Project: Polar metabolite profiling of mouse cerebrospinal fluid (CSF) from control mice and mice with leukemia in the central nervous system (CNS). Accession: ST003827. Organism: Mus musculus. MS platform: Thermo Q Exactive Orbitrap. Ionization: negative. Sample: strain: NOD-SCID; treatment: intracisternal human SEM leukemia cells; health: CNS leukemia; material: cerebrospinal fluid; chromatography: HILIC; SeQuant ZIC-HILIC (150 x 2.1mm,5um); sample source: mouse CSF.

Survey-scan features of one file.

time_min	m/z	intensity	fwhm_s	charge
12.90	135.024	5.8e5	15	-
12.90	295.886	5.0e5	23	-
12.93	265.020	8.3e5	14	-
12.93	221.031	7.3e5	17	-
12.93	423.023	6.0e5	3	-
12.93	351.002	5.2e5	6	-
12.93	385.042	4.8e5	16	1
12.93	116.978	4.4e5	13	-
12.96	261.025	1.6e6	24	-
12.96	134.994	4.2e5	21	-
12.96	316.068	4.1e5	12	-
12.98	259.010	8.1e5	26	-
12.98	118.987	7.4e5	19	-
12.98	278.980	6.8e5	9	-
12.98	72.993	4.4e5	66	-
13.01	256.955	6.3e5	14	-
13.01	135.037	5.1e5	6	-
13.01	112.988	4.5e5	16	-
13.06	237.008	1.0e6	11	-
13.09	204.034	6.2e5	13	-
13.09	216.015	6.0e5	31	-
13.09	249.026	5.7e5	18	-
13.09	371.027	4.8e5	14	-
13.09	116.979	4.1e5	10	-
13.12	248.024	1.0e6	13	-
13.15	135.025	5.5e5	23	-
13.15	135.035	5.4e5	10	-
13.15	197.978	4.8e5	16	-
13.15	197.996	4.8e5	32	-
13.17	235.010	3.9e6	13	1
13.17	353.037	7.8e5	16	-
13.17	276.073	5.5e5	11	-
13.17	135.034	4.5e5	6	-
13.20	361.042	3.0e6	13	1
13.20	320.063	6.1e5	12	-
13.20	74.025	4.5e5	172	-
13.23	239.020	3.0e6	11	-
13.23	271.010	1.4e6	21	-
13.23	197.009	5.4e5	16	-
13.25	243.015	6.0e5	21	-
13.25	117.019	4.3e6	175	-
13.25	145.098	2.1e6	18	-
13.25	219.015	1.5e6	15	-
13.25	321.047	7.1e5	17	-
13.25	309.036	4.4e5	19	-
13.28	275.041	2.3e6	13	1
13.28	308.034	1.8e6	18	-
13.28	372.058	9.6e5	15	-
13.28	278.024	9.4e5	11	-
13.28	433.063	4.6e5	18	-
13.28	479.069	4.5e5	24	1
13.33	159.030	4.1e6	15	-
13.33	330.047	6.0e5	24	-
13.33	345.011	5.4e5	16	-
13.36	245.031	5.0e6	13	1
13.39	204.999	1.8e6	15	-
13.39	345.047	7.0e5	21	-
13.39	279.036	6.0e5	11	-
13.41	306.047	4.3e5	14	-
13.42	99.009	2.9e6	177	-
13.42	338.045	2.5e6	21	-
13.42	169.014	8.6e5	23	-
13.42	213.004	8.2e5	18	-
13.42	393.068	4.6e5	26	-
13.44	339.047	5.9e5	23	1
13.44	135.025	4.9e5	21	-
13.44	148.062	4.7e5	298	-
13.44	197.978	4.5e5	24	-
13.47	219.176	4.6e5	224	-
13.50	245.039	2.1e6	358	-
13.50	247.010	5.0e5	16	-
13.50	349.031	4.8e5	13	-
13.50	316.032	4.3e5	24	-
13.50	113.978	4.2e5	15	-
13.52	341.052	1.1e6	15	-
13.52	143.976	2.7e6	13	-
13.52	391.053	1.0e6	24	-
13.52	290.024	6.9e5	15	-
13.55	394.063	5.7e5	15	-
13.57	303.036	1.3e6	21	-
13.58	198.004	2.1e6	58	-
13.58	265.020	1.6e6	13	-
13.58	215.997	8.8e5	16	-
13.58	187.025	6.0e5	32	-
13.60	333.047	8.5e5	23	1
13.60	163.113	4.9e5	340	-
13.60	197.978	4.4e5	19	-
13.63	405.080	7.6e5	12	1
13.63	259.046	4.7e5	20	-
13.63	170.943	4.6e5	11	-
13.63	315.036	4.5e5	59	-
13.63	350.037	4.3e5	13	-
13.66	127.004	4.6e6	31	1
13.66	173.105	4.4e6	19	-
13.66	131.083	8.0e5	19	-
13.66	363.058	4.2e5	39	-
13.69	197.978	4.4e5	21	-
13.71	320.063	1.7e6	12	-
13.71	431.048	5.0e5	51	-
13.74	183.113	2.8e6	19	-
13.74	377.037	4.3e5	26	-
13.74	217.035	4.2e5	36	-
13.76	302.052	6.1e5	13	-
13.77	287.005	1.3e6	15	1
13.82	140.983	8.4e5	11	-
13.85	335.063	7.4e5	18	-
13.85	375.047	4.7e5	11	-
13.87	374.046	2.6e6	13	-
13.87	419.048	1.0e6	38	-
13.87	157.014	8.3e5	18	-
13.87	317.016	7.4e5	51	-
13.87	257.031	7.2e5	27	-
13.90	334.042	5.1e5	22	-
13.93	362.994	9.7e5	3	1
13.96	231.015	1.5e6	15	1
13.96	225.004	6.8e5	27	-
13.96	437.058	6.4e5	35	-
13.96	285.026	6.3e5	32	-
13.96	96.977	5.4e5	235	-
13.98	289.029	9.8e5	335	-
13.98	283.010	7.6e5	22	1
13.98	321.047	5.0e5	15	-
13.98	401.037	4.6e5	60	-
14.01	218.031	8.8e5	15	-
14.04	200.020	4.8e5	13	-
14.06	359.027	1.1e6	18	1
14.06	255.015	8.6e5	19	1
14.06	313.005	1.0e6	128	-
14.06	281.015	4.6e5	12	-
14.09	308.027	7.3e5	12	-
14.12	335.026	5.7e5	50	1
14.12	365.037	5.2e5	16	-
14.12	385.042	4.8e5	71	-
14.12	293.015	4.2e5	18	-
14.14	362.994	1.4e6	3	1
14.14	275.013	1.0e6	8	1
14.14	426.938	6.3e5	3	-
14.14	257.982	5.7e5	4	-
14.20	165.019	5.0e5	269	-
14.20	315.047	4.4e5	13	-
14.23	343.032	1.2e6	42	1
14.23	522.074	5.4e5	15	-
14.23	437.037	4.2e5	18	-
14.28	273.026	1.8e6	17	-
14.28	259.010	1.2e6	16	-
14.28	370.042	8.6e5	17	-
14.31	360.058	1.6e6	13	-
14.33	228.999	7.7e5	16	-
14.35	306.986	2.1e6	4	1
14.35	364.992	7.8e5	4	1
14.39	173.009	2.0e6	18	-
14.44	348.030	9.1e5	15	1
14.44	197.009	8.6e5	21	-
14.44	137.036	6.0e5	198	-
14.44	389.037	5.5e5	33	-
14.44	329.016	4.9e5	20	1
14.46	329.052	5.0e5	78	-
14.52	227.020	3.8e6	28	-
14.55	213.999	4.3e5	15	-
14.58	319.031	3.1e6	13	1
14.71	287.005	8.6e5	16	1
14.74	299.005	1.9e6	16	1
14.74	76.970	8.1e5	330	-
14.74	116.929	7.2e5	57	-
14.74	114.933	6.0e5	18	-
14.79	291.036	4.9e5	15	-
14.80	271.010	1.6e6	32	-
14.80	149.009	8.3e5	13	-
14.80	272.883	7.7e5	114	-
14.90	194.906	2.5e6	127	-
14.90	254.982	4.8e5	15	-
14.93	325.021	5.7e5	15	1
14.93	263.005	5.0e5	11	-
14.98	228.999	7.7e5	15	-
15.04	75.009	2.6e6	57	-
15.04	95.980	7.9e5	285	-
15.07	88.988	2.5e6	11	-
15.09	311.005	4.2e5	27	-
15.12	313.020	6.5e5	17	-
15.17	127.004	1.2e6	13	-
15.20	123.999	2.5e6	44	-
15.23	381.988	1.2e6	16	-
15.25	335.026	1.6e6	13	-
15.25	419.048	4.5e5	23	1
15.31	447.043	4.7e5	26	-
15.34	137.036	5.5e5	5	-
15.36	254.982	1.7e6	13	1
15.36	214.000	4.9e5	72	-
15.36	304.998	4.9e5	16	-
15.55	137.036	5.3e5	31	-
15.58	96.970	3.0e6	16	-
15.58	378.989	1.3e6	16	1
15.58	237.125	5.6e5	274	-
15.64	411.999	1.0e6	16	-
15.66	88.988	2.4e6	28	-
15.69	101.024	1.1e6	57	-
15.74	381.971	7.4e5	25	-
15.74	444.949	3.3e6	20	1
15.80	141.002	3.2e6	8	-
15.83	245.954	7.3e5	22	-
15.83	271.010	4.8e5	12	-
15.85	145.014	4.8e6	46	-
15.85	88.988	2.7e6	39	-
15.85	257.982	4.6e5	4	-
15.88	75.009	2.2e6	7	-
15.88	88.004	1.8e6	31	-
15.88	184.992	1.3e6	18	-
15.88	127.004	1.2e6	8	-
15.88	166.055	6.6e5	297	-
15.88	426.938	5.1e5	6	-
15.91	231.992	5.1e5	20	-
15.93	96.970	3.0e6	54	-
15.93	123.999	2.3e6	26	-
16.04	145.014	4.3e6	20	-
16.04	94.993	4.7e5	127	-
16.07	127.004	1.1e6	20	-
16.10	214.984	8.2e5	15	-
16.15	117.019	2.2e6	8	-
16.26	129.019	4.8e6	47	-
16.26	117.019	2.6e6	34	-
16.26	88.004	1.6e6	7	-
16.34	75.009	2.2e6	13	-
16.34	127.004	1.1e6	13	-
16.34	241.036	6.2e5	62	-
16.50	88.988	2.1e6	36	-
16.53	123.999	2.1e6	47	-
16.56	75.009	2.0e6	10	-
16.56	99.009	1.5e6	20	-
16.56	123.056	1.1e6	42	-
16.56	127.004	1.0e6	11	1
16.56	137.036	5.2e5	21	-
16.58	88.004	1.5e6	10	-
16.58	231.975	1.2e6	18	-
16.58	121.041	6.0e5	23	-
16.69	137.036	5.1e5	10	-
16.72	115.004	6.6e5	13	-
16.77	96.970	2.6e6	26	-
16.80	172.958	1.5e6	166	-
16.80	251.016	5.2e5	13	1
16.86	145.014	3.6e6	36	-
16.88	117.019	2.1e6	8	-
16.88	122.968	1.2e6	5	-
16.88	127.999	4.8e5	19	-
16.91	99.009	1.5e6	26	-
16.91	137.036	5.6e5	13	-
16.91	125.024	4.4e5	26	-
16.99	145.014	2.5e6	11	-
17.02	157.012	6.7e5	21	-
17.02	137.036	4.2e5	10	-
17.04	294.919	5.0e5	13	-
17.07	394.966	5.1e6	3	1
17.07	219.969	1.3e6	13	-
17.07	257.982	8.7e5	4	-
17.07	416.948	8.2e5	5	-
17.07	259.961	5.3e5	12	-
17.10	180.926	2.8e6	25	-
17.10	310.935	6.4e5	33	-
17.10	74.962	6.3e5	22	-
17.12	392.856	1.6e6	25	-
17.12	248.895	6.2e5	22	-
17.12	124.002	3.2e6	32	-
17.12	246.898	2.1e6	29	-
17.12	246.943	1.1e6	32	-
17.12	204.971	9.6e5	43	-
17.12	140.934	8.6e5	19	-
17.12	335.398	7.8e5	7	-
17.12	123.971	6.3e5	25	-
17.14	394.853	5.8e5	24	-
17.15	286.891	2.4e6	27	-
17.15	134.973	1.0e6	48	-
17.15	288.888	8.1e5	23	-
17.15	294.887	7.6e5	39	-
17.15	100.987	7.6e5	13	-
17.15	354.860	7.3e5	19	-
17.15	270.943	7.3e5	33	-
17.15	188.931	5.2e5	13	-
17.15	400.834	4.4e5	33	-
17.17	458.827	9.4e5	29	-
17.18	368.384	3.8e6	31	-
17.18	256.927	3.1e6	42	-
17.18	402.885	2.1e6	32	-
17.18	442.866	1.8e6	32	-
17.18	707.774	1.0e6	27	-
17.18	162.967	1.0e6	21	-
17.18	84.991	1.0e6	38	-
17.18	696.779	9.6e5	12	-
17.18	182.923	9.2e5	24	-
17.18	230.948	8.0e5	40	-
17.18	792.746	7.1e5	24	-
17.18	590.816	6.9e5	31	-
17.18	376.908	6.2e5	30	-
17.18	564.793	5.6e5	5	-
17.18	268.910	5.4e5	38	-
17.18	103.413	4.9e5	27	-
17.18	162.951	4.7e5	13	-
17.18	228.917	4.6e5	6	-
17.19	348.388	3.8e6	30	1
17.20	652.792	5.0e6	32	-
17.20	272.922	4.5e6	40	-
17.20	484.851	4.4e6	32	-
17.20	908.712	4.4e6	29	1
17.20	96.988	4.2e6	21	-
17.20	877.713	4.0e6	24	-
17.20	352.863	2.1e6	29	-
17.20	931.697	1.9e6	29	-
17.20	560.318	1.4e6	27	-
17.20	400.847	1.1e6	31	-
17.20	378.887	1.1e6	25	-
17.20	220.919	1.0e6	27	-
17.20	601.807	9.6e5	8	-
17.20	334.880	9.2e5	35	-
17.20	895.373	7.9e5	14	-
17.20	855.731	7.8e5	10	-
17.20	294.891	7.4e5	31	-
17.20	387.879	7.1e5	5	-
17.20	586.819	6.1e5	29	-
17.20	356.904	6.0e5	5	-
17.20	102.990	6.0e5	43	-
17.20	580.814	5.4e5	27	-
17.20	498.820	5.2e5	28	-
17.20	225.969	5.1e5	24	-
17.20	720.770	4.9e5	13	-
17.20	118.952	4.2e5	27	-
17.23	844.727	4.8e6	27	1
17.23	579.812	4.5e6	29	-
17.23	336.901	2.6e6	38	-
17.23	368.885	2.4e6	29	-
17.23	802.745	1.7e6	27	-
17.23	296.908	1.6e6	38	-
17.23	692.786	1.3e6	29	-
17.23	150.963	1.2e6	49	-
17.23	683.444	1.2e6	17	-
17.23	825.231	1.2e6	22	-
17.23	560.819	1.2e6	26	-
17.23	508.835	1.1e6	31	-
17.23	866.723	1.1e6	22	-
17.23	772.250	1.0e6	27	2
17.23	838.063	1.0e6	19	-
17.23	732.095	9.9e5	8	-
17.23	167.961	9.5e5	48	-
17.23	898.211	8.5e5	24	2
17.23	343.897	7.1e5	25	-
17.23	931.194	7.1e5	27	-
17.23	91.638	5.7e5	30	-
17.23	878.714	5.6e5	27	-
17.23	79.865	4.7e5	27	-
17.23	661.774	4.5e5	5	-
17.25	666.283	1.8e6	23	2
17.25	294.921	7.8e5	14	-
17.25	314.900	4.9e6	32	-
17.25	480.854	4.8e6	34	-
17.25	825.733	2.5e6	30	-
17.25	613.301	1.5e6	27	-
17.25	983.677	1.5e6	22	-
17.25	719.266	1.3e6	29	-
17.25	873.383	1.2e6	21	-
17.25	845.229	1.1e6	25	-
17.25	932.699	1.1e6	27	-
17.25	754.087	1.0e6	17	-
17.25	400.896	7.8e5	36	-
17.27	633.798	8.0e5	25	-
17.28	402.873	2.5e6	35	-
17.28	507.836	2.2e6	32	-
17.28	205.966	1.2e6	24	-
17.28	749.766	7.4e5	24	-
17.28	171.961	7.4e5	41	-
17.28	101.989	6.1e5	51	-
17.28	574.821	5.5e5	35	-
17.31	257.982	4.0e6	4	-
17.31	758.759	3.2e6	30	-
17.31	441.865	3.1e6	33	-
17.31	296.920	3.1e6	40	-
17.31	362.892	2.7e6	38	-
17.31	864.723	2.5e6	30	-
17.31	306.986	2.0e6	3	-
17.31	416.948	2.0e6	5	-
17.31	468.856	1.5e6	33	-
17.31	719.768	1.3e6	30	-
17.31	739.262	1.1e6	27	2
17.31	792.245	1.0e6	22	-
17.31	228.944	1.0e6	43	-
17.31	686.782	8.9e5	25	-
17.31	878.214	8.6e5	25	-
17.31	91.639	7.8e5	30	-
17.31	161.976	7.8e5	24	-
17.31	334.918	6.6e5	38	-
17.31	259.961	5.0e5	4	-
17.31	653.796	4.9e5	27	-
17.31	103.413	4.7e5	17	-
17.31	454.352	4.4e5	24	-
17.31	350.976	4.4e5	4	-
17.31	646.792	4.3e5	21	-
17.31	165.041	4.3e5	10	-
17.33	229.935	4.2e6	41	-
17.33	791.744	4.7e6	25	-
17.33	897.709	3.8e6	24	-
17.33	654.791	2.3e6	24	-
17.33	163.964	2.2e6	48	-
17.33	950.692	1.8e6	24	-
17.33	970.688	1.7e6	30	-
